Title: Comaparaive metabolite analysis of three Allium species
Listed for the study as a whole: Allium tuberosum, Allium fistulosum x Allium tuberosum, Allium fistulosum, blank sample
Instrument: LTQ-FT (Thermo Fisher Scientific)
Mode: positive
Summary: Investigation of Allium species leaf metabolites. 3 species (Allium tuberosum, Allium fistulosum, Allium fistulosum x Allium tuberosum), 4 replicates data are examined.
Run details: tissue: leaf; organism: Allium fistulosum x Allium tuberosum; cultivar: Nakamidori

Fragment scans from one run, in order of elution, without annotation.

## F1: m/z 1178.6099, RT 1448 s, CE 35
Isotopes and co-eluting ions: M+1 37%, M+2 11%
1155.555 999
1013.464 547
860.917 412
397.485 388
771.369 360
766.212 346
523.644 322
457.407 305
984.442 293
490.381 200
886.531 167
442.331 159
659.213 139
970.275 73
415.458 73
1063.485 57

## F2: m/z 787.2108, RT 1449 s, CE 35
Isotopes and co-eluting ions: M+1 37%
339.089 999
769.256 714
624.308 565
449.073 547
287.133 534
625.256 496
768.289 484
491.147 358
462.421 226
758.541 224
549.415 212
559.134 188
600.313 168
753.034 163
737.513 154
345.022 148
431.194 147
696.149 144
745.314 143
617.922 139
667.387 133
599.616 129
463.385 119
670.148 117
755.517 116
740.970 109
666.110 106
539.254 105
347.182 103
483.277 102
620.788 94
572.462 91
473.072 90
759.669 86
508.794 80
531.185 74

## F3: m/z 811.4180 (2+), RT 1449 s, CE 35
736.602 999
680.081 454
737.512 206
788.099 190
1164.555 177
666.080 128
1165.579 108
723.090 88
681.032 85
801.900 84
1065.421 83
793.130 78
1221.542 66
722.361 64
727.617 49
1222.611 41
1066.508 40
789.077 39
793.999 38
994.475 29
538.284 28
995.472 27
667.030 26
308.165 24
1166.600 23
728.572 22
456.356 22

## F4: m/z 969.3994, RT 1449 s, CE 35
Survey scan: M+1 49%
775.157 999
937.154 976
807.294 925
613.257 484
645.141 327
919.214 165
814.163 116
684.177 116
757.254 103
951.410 80
652.115 75
789.277 53
901.186 43
492.138 41
796.272 41
846.302 34
738.950 34
950.785 25
369.092 24
627.152 23
490.095 20

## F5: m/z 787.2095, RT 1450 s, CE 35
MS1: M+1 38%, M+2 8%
449.181 999
287.050 981
769.143 923
339.151 747
624.363 678
768.270 555
625.263 438
462.552 304
742.705 163
755.244 151
751.578 134
687.256 127
711.233 124
757.312 98
622.359 95
743.495 94
708.978 86
329.210 83
737.783 77
321.171 76
604.972 76
643.634 75
583.289 73
593.007 70
301.239 69
283.116 68
649.094 67
538.917 65
444.435 64
715.509 61
695.185 61
664.485 60
395.253 56
627.287 54
527.435 53
564.397 52

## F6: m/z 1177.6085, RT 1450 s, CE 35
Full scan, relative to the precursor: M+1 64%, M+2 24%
577.317 999
978.626 715
619.227 422
1140.625 386
1078.888 348
742.392 341
859.901 338
415.274 311
1059.207 286
600.856 236
803.670 235
648.975 227
1159.637 168
867.060 163
539.439 134
723.568 101

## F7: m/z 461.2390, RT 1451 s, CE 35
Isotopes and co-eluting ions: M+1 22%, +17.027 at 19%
213.139 999
442.881 870
177.223 829
195.023 589
248.861 335
230.978 90
407.049 88
425.188 87
445.071 48
417.137 37
381.274 36
428.000 36
389.214 33
443.939 33
429.727 32
398.918 29
135.106 27
415.172 25
440.651 22
371.163 21

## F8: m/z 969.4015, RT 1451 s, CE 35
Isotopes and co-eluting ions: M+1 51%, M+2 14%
937.347 999
807.169 833
775.285 811
613.155 434
645.229 312
814.184 104
919.241 102
936.740 89
684.080 84
757.172 74
901.116 62
522.160 59
652.245 59
846.203 56
951.176 49
789.265 37
644.597 28
595.220 28
739.262 27
490.243 23
492.179 21
460.258 21

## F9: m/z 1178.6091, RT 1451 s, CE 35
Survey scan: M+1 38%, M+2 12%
1156.659 999
1160.219 868
1147.568 802
1153.787 723
789.833 710
1076.872 539
1161.298 504
415.269 456
1024.455 426
1138.060 412
901.388 390
962.533 312
1141.152 305
1127.608 262
1016.112 255
1005.071 248
936.018 180
1052.439 156
731.097 136
516.298 127
1007.851 87
645.261 86

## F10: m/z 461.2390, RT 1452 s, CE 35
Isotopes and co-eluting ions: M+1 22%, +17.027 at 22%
213.147 999
177.109 900
195.211 584
443.029 544
248.993 305
442.346 166
231.012 128
425.227 125
407.109 101
399.221 38
445.038 36
303.219 26
389.125 25
417.186 20

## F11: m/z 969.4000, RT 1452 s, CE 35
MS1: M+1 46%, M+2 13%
937.210 999
775.326 959
807.271 911
613.198 484
645.124 328
814.318 121
919.252 93
684.245 77
652.343 76
901.185 68
757.260 48
739.261 38
522.285 37
490.235 36
846.169 34
951.386 30
460.166 27
796.398 27
731.248 25
595.252 24
492.151 24
448.238 22

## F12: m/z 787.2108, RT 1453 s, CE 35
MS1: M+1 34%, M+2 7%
769.275 999
624.477 938
462.396 853
768.364 696
625.474 596
338.821 559
706.241 384
755.091 296
287.213 283
526.345 258
579.229 244
480.270 209
539.104 209
759.759 208
320.796 206
521.179 206
424.268 186
413.306 176
449.166 175
770.812 168
688.886 162
741.379 162
722.163 145
329.235 143
531.236 138
701.973 136
731.259 127
711.317 123
680.584 117
664.727 108
484.949 108
535.325 107
426.189 101
464.812 100
452.732 99
650.302 98

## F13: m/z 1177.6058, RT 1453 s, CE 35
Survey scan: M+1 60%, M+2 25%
1071.260 999
896.380 974
951.631 963
938.257 812
1066.102 646
913.757 561
971.103 460
1159.196 393
687.275 381
869.387 315
1015.782 314
675.558 291
578.918 287
958.445 269
834.248 241
415.097 190
644.789 189
499.418 182
545.423 179
577.552 167
1063.514 145
581.963 133

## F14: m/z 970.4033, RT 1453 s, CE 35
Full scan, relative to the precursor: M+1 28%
937.212 999
938.344 939
807.215 908
775.242 793
808.251 679
776.254 583
613.177 434
645.170 339
614.190 243
646.176 204
814.260 105
815.261 96
919.330 89
901.219 84
684.148 84
920.288 67
902.298 67
652.191 65
653.242 63
685.317 57
846.277 48
847.305 44
758.248 42
490.228 38
757.151 33
491.487 28
595.315 27
778.591 26
952.299 23
461.068 22
796.623 21
789.241 21
448.354 20

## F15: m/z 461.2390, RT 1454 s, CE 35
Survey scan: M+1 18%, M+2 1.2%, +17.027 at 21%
213.168 999
177.105 934
442.967 727
195.191 538
248.966 354
425.248 121
442.342 113
231.005 85
407.260 84
389.035 81
399.204 49
445.323 37
381.377 33
417.415 28
297.077 27
260.847 26
232.926 21
452.139 21

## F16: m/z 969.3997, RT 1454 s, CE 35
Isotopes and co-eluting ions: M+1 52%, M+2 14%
937.218 999
807.257 848
775.249 844
613.191 476
645.151 376
814.223 115
684.158 89
652.165 88
919.212 85
901.143 80
846.187 51
757.197 46
522.277 41
739.297 35
490.280 34
595.305 30
448.215 28
460.256 25
492.175 21

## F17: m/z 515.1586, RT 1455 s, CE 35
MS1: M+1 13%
471.103 999
429.177 216
267.207 91
309.104 37
411.245 30
497.150 20

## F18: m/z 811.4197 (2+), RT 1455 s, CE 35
736.622 999
680.121 514
737.479 181
1164.551 161
666.074 146
722.639 141
1165.532 107
787.877 102
681.110 92
788.668 88
793.170 77
1221.588 66
1065.482 61
727.715 51
793.994 48
1222.637 47
801.978 44
1066.572 42
994.541 38
723.666 29
1166.625 27
667.033 26
728.440 26
456.304 22
308.215 21
439.194 21

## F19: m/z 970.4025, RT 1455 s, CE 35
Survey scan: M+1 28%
938.247 999
808.206 861
937.277 747
807.210 745
776.301 718
775.265 703
613.292 417
614.238 346
646.270 274
645.128 235
814.225 120
920.225 106
815.218 100
684.148 79
902.211 75
652.239 68
919.335 66
653.365 50
952.397 46
779.214 43
847.213 40
757.404 38
685.241 38
739.076 38
523.127 35
740.172 31
490.260 29
845.929 28
492.120 28
491.401 28
797.251 28
449.270 24
901.132 24
460.266 21
478.180 20

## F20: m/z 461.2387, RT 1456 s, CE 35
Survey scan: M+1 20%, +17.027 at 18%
213.100 999
442.939 858
195.177 693
248.971 321
425.028 161
407.244 116
230.850 106
445.078 78
398.910 54
389.278 36
417.252 32
443.808 29
285.237 20
369.349 20

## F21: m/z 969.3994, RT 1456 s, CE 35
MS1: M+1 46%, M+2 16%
937.269 999
807.283 763
775.374 716
613.202 512
645.151 374
684.259 106
919.232 105
814.250 103
774.752 96
901.241 76
806.576 71
652.128 64
522.132 50
757.086 41
448.143 40
739.193 32
951.484 31
490.231 30
845.993 27
778.500 22

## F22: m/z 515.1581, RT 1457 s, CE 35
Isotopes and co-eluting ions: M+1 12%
471.073 999
429.123 201
267.046 106
309.208 43
411.108 23

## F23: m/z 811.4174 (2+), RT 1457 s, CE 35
736.551 999
679.803 267
680.506 265
737.485 196
788.089 179
1164.574 179
666.024 118
722.656 108
1165.566 102
1065.498 81
793.191 77
801.717 69
728.008 60
789.066 53
1221.537 51
994.498 40
1066.488 39
1222.563 37
793.891 34
666.995 29
308.192 29
995.423 29
681.425 25
1166.546 24
439.104 23
456.229 22

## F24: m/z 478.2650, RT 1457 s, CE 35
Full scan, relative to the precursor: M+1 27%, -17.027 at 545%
460.144 999
424.695 873
177.155 548
461.032 448
249.081 434
436.288 376
438.076 372
441.800 365
195.095 347
434.270 331
230.147 315
407.114 304
397.209 265
379.279 261
450.170 259
388.044 240
212.073 234
463.020 216
443.203 211
431.943 200
275.927 188
390.116 177
356.319 157
394.377 148
449.388 133
303.376 129
251.159 128
343.188 123
451.741 111
355.282 110
453.468 105
310.190 102
409.300 99
455.544 91
351.093 91
405.066 89

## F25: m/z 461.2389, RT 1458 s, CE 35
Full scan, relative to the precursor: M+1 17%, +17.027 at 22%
443.110 999
177.217 871
213.090 824
195.151 438
442.373 201
249.025 201
424.935 161
429.919 120
445.205 119
417.124 92
230.976 78
407.154 55
413.969 53
399.250 40
302.949 38
428.038 35
175.200 25
380.422 25
317.127 23

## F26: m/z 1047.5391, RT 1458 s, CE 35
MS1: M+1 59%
415.333 999
884.258 474
577.358 398
722.970 221
885.014 189
883.315 175
739.289 135
559.354 129
867.351 98
543.603 78
723.582 73
1011.640 65
397.421 61
803.610 56
704.835 54
900.676 49
507.366 47
882.296 47
1014.541 47
619.464 44
580.353 43
379.175 38
405.064 38
541.095 37
413.655 36
831.494 36
901.306 31
414.689 26
926.272 26
849.517 24
805.484 21

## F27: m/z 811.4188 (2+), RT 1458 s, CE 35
737.035 999
736.307 800
680.061 725
1164.529 240
788.120 228
722.592 187
666.031 168
1165.639 161
793.617 145
680.999 125
1065.464 119
801.761 117
727.938 88
737.884 86
1222.574 85
1221.587 83
788.982 65
994.473 56
1166.619 54
1066.516 49
666.913 44
995.462 42
308.184 36
1223.528 32
723.475 30
794.617 30
682.192 28
538.405 27
729.027 25
626.310 23
792.760 22
789.687 22
780.217 21
671.136 20

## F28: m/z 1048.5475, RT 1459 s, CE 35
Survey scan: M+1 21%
884.968 999
416.251 814
415.453 634
739.727 565
1020.560 497
1032.681 488
397.369 380
886.042 358
876.156 351
1030.462 305
1031.396 276
1015.975 264
398.267 260
723.895 252
982.596 251
577.263 240
985.523 237
990.519 225
560.740 218
883.418 194
578.137 181
846.046 162
559.960 152
983.931 142
487.098 139
829.485 123
469.479 105
692.452 88
570.359 88
706.450 84
1012.777 81
543.259 78
884.068 74
528.902 72
994.534 67
580.153 58

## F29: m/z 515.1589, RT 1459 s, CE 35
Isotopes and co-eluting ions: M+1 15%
471.117 999
429.102 315
267.179 124
309.098 35
497.140 28
411.268 27

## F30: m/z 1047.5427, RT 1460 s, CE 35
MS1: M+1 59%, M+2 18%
415.281 999
884.346 574
397.290 361
577.304 355
883.455 268
723.004 166
1011.607 163
885.183 110
559.515 102
379.145 85
739.206 84
852.400 56
523.115 48
470.445 44
1003.636 42
308.987 39
1039.303 39
595.047 38
721.599 33
561.325 32
865.496 32
433.077 30
369.343 29
467.518 28
849.273 27
669.190 27
535.205 22
882.158 22
481.054 21
790.059 20

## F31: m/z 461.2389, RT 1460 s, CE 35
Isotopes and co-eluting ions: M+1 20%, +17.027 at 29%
442.904 999
213.194 283
177.149 181
429.895 174
445.138 101
428.067 99
417.130 70
195.242 62
249.048 46
414.043 33
444.406 27
419.922 25
332.097 24
375.089 23
407.089 23

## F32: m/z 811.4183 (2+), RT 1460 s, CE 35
736.364 999
737.086 873
679.872 510
680.538 440
788.120 305
1164.567 271
722.696 221
666.092 210
1165.586 159
1065.497 121
802.060 95
793.270 93
1221.550 90
789.060 89
794.229 68
1222.553 67
1066.517 58
1166.569 52
994.394 46
727.656 46
666.936 41
723.657 39
308.215 36
995.461 36
538.439 35
801.378 33
456.304 33
681.461 29
780.346 28
1358.596 28
439.247 28
555.258 25
728.407 23
1223.635 21
421.227 20
1067.554 20

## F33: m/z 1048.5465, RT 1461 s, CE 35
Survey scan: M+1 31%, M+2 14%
415.157 999
885.155 653
886.002 645
577.378 479
416.425 472
884.078 367
397.261 307
398.335 285
724.414 281
578.345 269
541.886 238
723.336 230
661.729 214
1011.238 173
800.372 170
867.341 150
731.944 133
309.234 133
470.976 126
883.016 124
544.532 121
722.081 114
668.312 110
881.210 108
579.403 107
554.591 98
1020.859 94
882.285 88
350.817 86
776.962 80
981.304 75
821.805 74
1001.582 72
412.476 72
959.640 70
850.458 67

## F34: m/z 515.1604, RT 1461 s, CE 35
471.124 999
429.079 495
267.096 163
411.163 42
497.046 40
265.125 32
309.173 27
327.100 25

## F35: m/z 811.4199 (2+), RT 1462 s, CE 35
736.589 999
680.111 520
737.546 170
788.063 157
1164.544 138
666.078 91
1165.534 81
681.094 80
1065.426 78
1221.557 71
793.720 68
801.732 62
789.106 60
723.071 58
722.373 57
1066.458 42
1222.554 41
994.371 39
1166.530 39
727.680 38
792.787 33
666.831 30
794.646 28
308.204 27
728.547 23

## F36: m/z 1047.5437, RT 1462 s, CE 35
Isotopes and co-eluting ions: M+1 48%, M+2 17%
415.387 999
577.380 564
883.683 382
884.704 293
397.450 214
723.317 209
867.413 111
877.171 109
591.542 104
881.844 99
1003.567 94
985.502 93
1011.268 89
739.038 89
379.430 83
488.990 74
1012.510 67
991.858 61
465.282 51
617.442 47
435.208 44
433.394 44
903.565 43
885.518 43
543.573 42
559.329 41
495.247 40
669.235 36
860.611 31
409.266 30
667.379 30
687.025 27
309.325 23
993.693 22

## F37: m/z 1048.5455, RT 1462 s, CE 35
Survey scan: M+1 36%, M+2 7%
886.535 999
416.209 935
577.324 618
415.241 592
857.098 397
683.266 381
996.613 353
948.604 340
1015.938 336
1012.433 310
980.216 278
860.084 269
849.235 249
884.697 227
740.179 222
724.220 212
828.365 203
1004.047 197
885.326 168
541.429 165
1033.339 146
923.439 141
738.029 137
617.942 127
397.302 127
778.208 127
1034.202 108
513.482 100
578.500 99
749.190 99
398.404 95
636.324 86
958.331 85
560.640 85
526.287 75
739.430 61

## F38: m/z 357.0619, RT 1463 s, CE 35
339.086 999
341.048 126
325.059 104

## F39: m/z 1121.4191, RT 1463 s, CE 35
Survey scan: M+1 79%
990.045 999
890.055 505
878.152 402
778.065 239
789.236 162
951.106 112
765.844 112
969.895 92
645.916 86
790.018 73
915.197 69
959.247 57
758.090 52
1089.350 49
810.906 49
746.157 46
749.118 46
562.052 44
1099.614 42
771.279 40
774.288 39
678.143 36
1031.272 33
1088.290 30
784.213 26
725.329 26
752.796 24
1102.164 24
322.156 23
950.458 22
554.133 21
886.446 21
991.367 20
804.475 20

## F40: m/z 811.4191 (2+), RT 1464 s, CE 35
736.606 999
680.092 490
737.470 171
1164.481 170
722.613 137
787.861 135
788.587 121
1165.472 104
681.077 92
793.165 84
666.484 80
801.715 63
1221.546 62
1065.440 61
665.783 57
728.065 49
1222.606 43
1166.672 41
1066.431 38
994.383 32
995.401 27
308.104 27
456.142 25
794.004 24
538.314 23
780.318 20
